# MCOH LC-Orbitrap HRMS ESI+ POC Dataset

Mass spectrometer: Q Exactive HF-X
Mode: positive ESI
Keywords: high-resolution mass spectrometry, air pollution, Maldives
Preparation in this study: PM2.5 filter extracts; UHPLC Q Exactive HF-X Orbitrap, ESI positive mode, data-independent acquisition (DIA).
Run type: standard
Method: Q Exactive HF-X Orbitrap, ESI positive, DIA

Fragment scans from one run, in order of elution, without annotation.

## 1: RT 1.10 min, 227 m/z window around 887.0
107.9682	85
142.9389	137
164.9209	999
166.9168	46
284.8703	72
306.8522	822
308.8474	76
426.8017	74
448.7836	403
450.7802	54
590.7154	162
666.7009	57
688.6829	108
710.6648	47
732.6472	65
786.6503	99
808.6324	78
874.5782	60

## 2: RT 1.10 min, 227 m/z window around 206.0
55.0547	89
56.0499	72
58.0655	524
59.0733	275
60.0811	75
71.0731	54
86.1034	79
95.0536	59
98.9878	123
100.1157	92
104.1095	999
104.9937	81
118.0865	200
125.0002	58
142.9388	162
164.9208	529
184.0642	61
184.0739	56

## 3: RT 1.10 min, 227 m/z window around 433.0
62.9820	31
104.1096	31
107.9682	44
128.9537	57
142.9389	113
164.9208	999
166.9168	47
180.8948	31
204.9135	23
206.0462	34
249.8985	28
262.8882	39
284.8701	223
306.8521	336
308.8468	27
404.8195	47
407.1278	35
426.8016	61

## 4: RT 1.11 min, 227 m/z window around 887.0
107.9682	81
142.9389	116
164.9208	999
245.0750	86
284.8703	72
306.8521	841
308.8473	74
426.8018	76
448.7837	400
450.7799	58
590.7152	163
666.7011	59
688.6826	104
710.6649	56
732.6467	66
786.6500	97
808.6322	65
874.5781	69

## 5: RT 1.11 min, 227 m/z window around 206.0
55.0183	36
55.0547	45
56.0499	56
58.0655	999
59.0733	720
60.0811	57
61.0400	53
85.0353	51
86.1034	41
98.9877	61
100.1157	45
104.1095	749
105.1117	35
118.0865	586
119.0899	35
142.9388	88
164.9209	167
184.0641	70

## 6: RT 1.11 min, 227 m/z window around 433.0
61.0400	89
85.0353	32
98.9878	35
104.1096	77
142.9389	192
164.9209	999
166.9167	42
176.9619	31
180.8948	49
184.0644	51
206.0462	44
262.8884	81
284.8703	310
306.8522	253
365.1061	37
404.8198	70
407.1280	86
426.8019	59

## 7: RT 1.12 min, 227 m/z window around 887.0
142.9389	152
164.9209	923
180.8948	61
245.0750	69
284.8703	185
306.8522	999
308.8473	85
322.8263	93
404.8197	90
407.1279	73
426.8019	159
448.7837	382
524.7692	73
568.7335	62
590.7155	156
666.7006	80
688.6828	75
786.6499	107

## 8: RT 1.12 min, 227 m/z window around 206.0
55.0547	35
56.0499	32
58.0655	999
59.0733	761
60.0448	24
60.0767	25
60.0811	27
61.0400	52
69.0337	28
85.0353	36
100.1156	27
104.1095	228
113.0000	34
118.0864	614
119.0899	35
142.9388	29
164.9208	29
184.0643	28

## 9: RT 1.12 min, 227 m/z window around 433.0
60.0448	84
61.0400	401
69.0337	76
85.0353	166
97.0319	82
104.1096	78
142.9389	305
145.0499	105
156.9545	178
163.0604	96
164.9208	999
223.0928	85
262.8884	89
284.8702	253
298.8858	132
306.8522	112
365.1058	119
407.1280	112

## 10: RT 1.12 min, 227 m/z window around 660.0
61.0400	54
85.0353	39
142.9389	124
156.9545	62
164.9208	999
166.9169	42
180.8947	61
223.0929	56
262.8884	49
276.9041	32
284.8702	76
298.8859	50
306.8521	195
382.8377	33
404.8197	55
418.8354	36
426.8018	34
569.1811	34

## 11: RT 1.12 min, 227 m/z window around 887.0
142.9389	161
156.9545	119
164.9209	999
180.8948	93
262.8885	52
284.8703	193
298.8860	114
306.8522	872
308.8476	73
322.8262	93
365.1061	79
404.8198	77
407.1280	59
426.8020	107
442.7675	60
448.7837	213
590.7155	83
680.7165	65

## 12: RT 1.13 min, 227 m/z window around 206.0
55.0183	63
55.0546	62
56.0499	52
58.0655	999
59.0733	760
60.0447	54
61.0400	122
69.0337	60
84.0512	90
85.0353	69
95.0536	61
97.0318	48
100.1156	58
104.1095	193
113.0000	75
118.0864	602
134.9724	51
156.9545	94
